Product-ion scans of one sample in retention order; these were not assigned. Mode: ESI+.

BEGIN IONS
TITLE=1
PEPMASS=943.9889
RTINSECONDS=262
157.086 41
218.086 36
242.038 37
341.861 34
371.979 37
486.860 27
509.906 26
519.014 31
583.075 39
600.221 40
600.947 25
602.201 30
610.788 33
638.677 34
656.769 32
799.377 32
825.127 34
943.982 100
END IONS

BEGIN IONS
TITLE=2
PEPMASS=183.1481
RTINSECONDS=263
124.033 39
141.959 49
156.137 58
159.968 52
162.061 57
163.029 42
167.036 38
171.985 25
183.145 100
END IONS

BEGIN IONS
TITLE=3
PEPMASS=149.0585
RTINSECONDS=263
98.958 54
114.041 79
128.015 100
131.999 55
END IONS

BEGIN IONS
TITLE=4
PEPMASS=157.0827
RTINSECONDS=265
106.996 71
142.986 62
147.008 47
147.155 50
157.083 100
END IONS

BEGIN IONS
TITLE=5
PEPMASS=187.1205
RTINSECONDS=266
101.056 20
121.970 12
145.124 8
146.026 15
147.029 16
152.884 20
153.002 22
161.035 3
163.114 23
163.939 17
166.131 13
168.061 24
169.121 17
175.078 7
181.127 20
187.120 100
END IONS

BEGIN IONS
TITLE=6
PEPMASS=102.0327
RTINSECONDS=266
79.017 64
88.024 100
97.027 57
100.029 52
END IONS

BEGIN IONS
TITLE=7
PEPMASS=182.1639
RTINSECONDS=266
96.080 43
97.970 33
109.104 28
111.105 32
111.121 37
131.972 34
138.017 31
138.125 47
141.958 100
156.163 51
159.068 42
159.974 65
160.967 31
163.822 16
165.140 29
175.984 24
177.981 38
182.161 36
END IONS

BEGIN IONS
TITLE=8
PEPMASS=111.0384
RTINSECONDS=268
86.884 64
87.004 78
90.019 42
92.942 52
96.010 61
99.012 100
END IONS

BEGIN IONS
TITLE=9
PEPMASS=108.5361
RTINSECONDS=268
89.507 19
90.944 19
97.026 19
98.512 100
END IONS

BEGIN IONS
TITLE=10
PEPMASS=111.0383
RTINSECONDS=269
87.006 80
88.024 97
90.944 22
91.011 15
97.029 100
99.012 92
100.033 58
100.083 19
101.034 31
102.032 45
105.015 45
109.015 48
109.038 55
109.090 25
111.038 31
END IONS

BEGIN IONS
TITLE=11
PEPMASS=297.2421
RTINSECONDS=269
161.134 49
179.011 55
185.869 42
201.032 45
221.144 38
247.090 56
257.236 55
258.085 73
275.144 42
275.876 11
281.218 52
297.241 100
END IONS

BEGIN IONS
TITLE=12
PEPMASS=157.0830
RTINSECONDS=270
102.090 44
117.950 32
124.051 29
140.039 26
157.086 100
END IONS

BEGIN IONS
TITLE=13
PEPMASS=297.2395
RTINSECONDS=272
97.104 26
99.117 25
133.098 25
180.008 21
221.224 17
237.143 19
238.181 29
239.235 17
240.923 23
243.094 36
252.103 32
255.072 26
255.155 32
258.254 25
275.075 25
280.096 20
294.971 20
297.238 100
END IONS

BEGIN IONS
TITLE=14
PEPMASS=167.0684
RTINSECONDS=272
84.957 36
87.042 8
107.048 100
125.083 22
125.980 25
149.941 16
151.022 30
167.067 29
END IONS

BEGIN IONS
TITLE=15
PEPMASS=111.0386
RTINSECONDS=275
77.999 71
87.005 100
88.024 15
97.026 41
99.011 46
100.037 32
END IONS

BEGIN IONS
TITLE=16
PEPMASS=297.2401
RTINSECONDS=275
112.897 7
121.060 40
121.102 40
175.115 40
177.040 49
177.146 31
201.182 32
210.953 22
212.953 41
230.069 25
234.039 21
257.251 27
260.932 24
291.024 34
297.242 100
END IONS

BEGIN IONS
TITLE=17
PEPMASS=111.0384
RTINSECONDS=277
79.017 72
79.109 25
88.024 100
89.017 68
97.025 76
99.014 79
100.015 26
END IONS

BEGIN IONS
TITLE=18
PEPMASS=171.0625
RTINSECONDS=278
95.085 38
116.963 74
131.954 100
END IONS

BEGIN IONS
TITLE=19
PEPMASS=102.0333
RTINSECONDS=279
79.019 67
82.023 43
84.960 48
85.004 18
88.024 100
97.029 52
END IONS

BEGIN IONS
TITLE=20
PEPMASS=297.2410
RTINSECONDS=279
131.072 29
135.122 19
177.011 30
187.096 26
227.873 24
233.073 22
239.235 29
241.235 20
257.239 23
261.051 13
275.019 25
275.111 26
297.237 100
END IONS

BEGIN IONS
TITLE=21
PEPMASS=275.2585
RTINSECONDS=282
99.990 29
107.073 100
148.969 31
152.027 5
189.045 38
195.065 49
204.046 36
214.912 23
243.023 35
252.972 37
END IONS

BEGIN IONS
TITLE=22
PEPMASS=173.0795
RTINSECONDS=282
97.994 28
113.106 36
114.094 25
115.049 28
116.107 54
131.026 30
132.000 15
139.877 25
149.940 31
156.962 28
173.077 100
END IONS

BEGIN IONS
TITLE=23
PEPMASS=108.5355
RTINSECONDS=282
77.000 50
89.229 34
89.505 47
89.961 49
98.512 100
98.798 18
105.015 53
END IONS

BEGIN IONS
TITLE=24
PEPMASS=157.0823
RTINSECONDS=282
97.065 40
115.966 30
116.987 22
137.967 31
149.958 30
155.033 48
157.083 100
END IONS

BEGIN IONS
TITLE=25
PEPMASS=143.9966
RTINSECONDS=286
81.987 45
82.050 25
84.958 93
89.060 57
91.024 67
100.035 100
125.985 75
END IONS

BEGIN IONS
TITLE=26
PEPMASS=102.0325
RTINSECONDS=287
75.008 21
79.019 35
79.037 8
84.962 25
88.022 100
97.029 31
100.033 61
END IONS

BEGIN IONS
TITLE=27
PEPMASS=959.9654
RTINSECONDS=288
252.141 45
293.188 35
400.715 55
418.778 37
420.102 33
462.020 39
470.162 46
506.760 38
521.822 39
526.090 54
529.360 40
582.773 33
611.894 34
670.011 38
836.364 37
839.149 62
844.565 47
959.958 100
END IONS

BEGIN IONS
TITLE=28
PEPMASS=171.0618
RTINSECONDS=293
116.000 29
116.972 100
125.063 85
133.927 46
146.011 59
153.088 24
153.943 59
END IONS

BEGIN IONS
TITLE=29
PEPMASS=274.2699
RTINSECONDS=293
85.105 51
89.056 35
105.052 59
113.134 53
205.015 56
233.945 47
234.967 45
257.257 28
259.828 12
262.997 11
274.269 100
END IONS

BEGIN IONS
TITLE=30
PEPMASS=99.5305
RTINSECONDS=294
88.024 100
96.006 31
99.532 30
END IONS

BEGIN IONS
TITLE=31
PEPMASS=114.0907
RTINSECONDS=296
94.545 19
114.092 100
END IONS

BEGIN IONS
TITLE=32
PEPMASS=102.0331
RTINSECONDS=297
79.018 46
79.958 12
84.955 20
84.968 16
88.021 100
94.047 5
97.029 41
102.036 14
END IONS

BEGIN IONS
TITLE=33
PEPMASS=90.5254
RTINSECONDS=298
79.017 68
88.022 100
END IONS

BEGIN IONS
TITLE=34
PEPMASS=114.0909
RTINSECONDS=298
102.009 14
114.092 100
END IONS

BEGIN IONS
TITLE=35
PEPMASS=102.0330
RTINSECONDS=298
79.019 27
84.958 25
85.028 16
88.022 100
97.026 13
END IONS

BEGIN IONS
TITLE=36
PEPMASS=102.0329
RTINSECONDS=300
88.021 100
90.525 38
91.548 29
97.030 34
99.531 39
END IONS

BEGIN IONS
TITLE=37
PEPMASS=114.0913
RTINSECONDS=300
113.973 14
114.092 100
114.228 3
114.578 6
END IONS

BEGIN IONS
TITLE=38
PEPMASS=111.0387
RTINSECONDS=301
87.001 34
88.024 66
99.018 100
108.015 43
END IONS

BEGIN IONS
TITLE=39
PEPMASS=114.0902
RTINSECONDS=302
79.243 6
82.537 16
91.542 14
104.397 13
114.091 100
END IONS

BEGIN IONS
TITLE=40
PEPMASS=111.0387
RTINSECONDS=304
77.999 27
88.023 100
91.035 31
96.013 37
97.028 38
99.014 66
108.017 32
109.023 9
END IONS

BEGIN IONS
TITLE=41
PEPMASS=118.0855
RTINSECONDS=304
96.004 14
102.850 12
118.084 100
END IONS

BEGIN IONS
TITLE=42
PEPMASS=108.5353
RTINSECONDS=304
78.062 16
87.003 6
88.309 11
97.512 35
98.511 100
98.559 18
98.719 4
END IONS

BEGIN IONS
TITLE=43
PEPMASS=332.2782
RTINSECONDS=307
83.085 5
107.029 4
114.092 6
132.101 21
132.125 7
149.056 9
154.027 6
203.972 4
221.070 4
227.200 41
227.288 6
228.205 13
273.110 5
304.945 6
314.299 5
317.309 5
320.864 5
332.279 100
END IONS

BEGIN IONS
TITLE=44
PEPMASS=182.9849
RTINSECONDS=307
97.966 21
105.052 21
115.981 28
119.084 18
140.961 27
141.962 100
142.872 33
149.013 7
159.965 24
END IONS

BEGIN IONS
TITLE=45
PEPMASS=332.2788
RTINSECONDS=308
114.094 41
132.098 100
143.991 31
149.055 45
166.864 30
195.118 45
227.202 75
228.209 32
230.887 25
239.106 16
247.081 13
284.931 36
308.888 34
315.265 13
END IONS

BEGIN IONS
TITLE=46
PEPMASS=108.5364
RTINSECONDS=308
87.502 10
90.944 21
95.508 17
98.514 100
END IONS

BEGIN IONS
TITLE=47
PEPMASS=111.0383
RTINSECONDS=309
87.005 48
88.022 74
90.955 7
91.056 12
96.012 27
97.028 49
99.012 100
99.878 11
102.037 19
END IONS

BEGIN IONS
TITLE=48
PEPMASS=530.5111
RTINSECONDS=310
89.056 100
177.114 50
189.043 50
244.901 50
269.074 45
301.870 44
369.186 45
390.914 39
396.088 40
425.973 40
439.529 53
472.030 38
490.521 63
498.478 57
511.024 40
511.182 41
519.503 50
529.008 41
END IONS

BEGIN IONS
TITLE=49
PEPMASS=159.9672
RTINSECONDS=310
84.956 48
113.966 36
131.972 43
159.968 100
END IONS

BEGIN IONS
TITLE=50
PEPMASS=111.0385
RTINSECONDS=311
79.018 56
87.003 91
88.022 49
90.009 65
91.026 26
96.006 49
97.028 52
98.915 19
99.011 100
100.031 65
100.924 19
102.033 68
107.021 58
END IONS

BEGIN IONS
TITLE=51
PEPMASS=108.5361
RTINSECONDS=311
89.961 26
97.515 34
98.512 100
99.160 20
99.993 8
104.003 33
END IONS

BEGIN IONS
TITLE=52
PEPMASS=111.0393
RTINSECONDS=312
79.015 51
81.938 18
82.998 32
86.979 19
87.003 66
87.082 15
88.023 63
97.027 55
99.011 100
99.940 9
100.988 9
107.007 32
108.013 29
END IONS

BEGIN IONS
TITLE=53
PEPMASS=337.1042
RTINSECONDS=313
218.063 32
234.928 35
248.909 27
257.890 31
259.905 20
265.136 24
271.100 29
272.850 15
275.015 9
278.876 36
284.941 32
291.129 26
293.181 23
297.085 35
313.197 28
326.809 38
331.216 24
337.102 100
END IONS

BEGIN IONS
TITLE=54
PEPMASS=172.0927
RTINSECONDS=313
127.114 62
131.924 79
155.028 66
156.024 100
172.092 77
END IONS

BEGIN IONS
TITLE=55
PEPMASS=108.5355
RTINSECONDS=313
87.003 94
96.008 100
98.061 17
101.124 21
END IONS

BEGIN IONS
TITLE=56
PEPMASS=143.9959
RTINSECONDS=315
84.958 50
88.021 61
101.981 53
102.031 45
111.038 60
120.012 21
125.089 37
125.985 100
143.996 53
END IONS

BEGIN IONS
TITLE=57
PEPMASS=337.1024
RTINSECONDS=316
151.097 42
169.129 23
169.991 12
178.979 29
234.830 26
234.922 23
239.955 36
248.943 33
254.875 30
255.104 29
261.198 38
275.177 27
276.157 31
279.936 21
313.288 16
328.234 18
335.222 44
337.100 100
END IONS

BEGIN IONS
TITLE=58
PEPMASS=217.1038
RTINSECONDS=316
135.964 35
151.939 39
176.937 39
177.017 25
183.958 42
217.101 100
END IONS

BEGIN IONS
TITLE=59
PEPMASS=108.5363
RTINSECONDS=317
87.003 20
96.006 38
97.516 32
97.758 5
98.511 100
END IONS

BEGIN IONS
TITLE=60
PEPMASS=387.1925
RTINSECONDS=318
127.940 41
175.015 53
175.037 33
215.084 19
238.040 24
243.103 28
251.109 27
275.069 59
277.096 26
302.904 24
306.851 24
329.113 16
331.127 90
332.136 24
348.825 29
363.016 21
385.329 32
387.198 100
END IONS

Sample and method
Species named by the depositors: Homo sapiens
Mass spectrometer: maXis
Material: personal beauty product
Method: UPLC-Q-TOF maXis positive mode
Project: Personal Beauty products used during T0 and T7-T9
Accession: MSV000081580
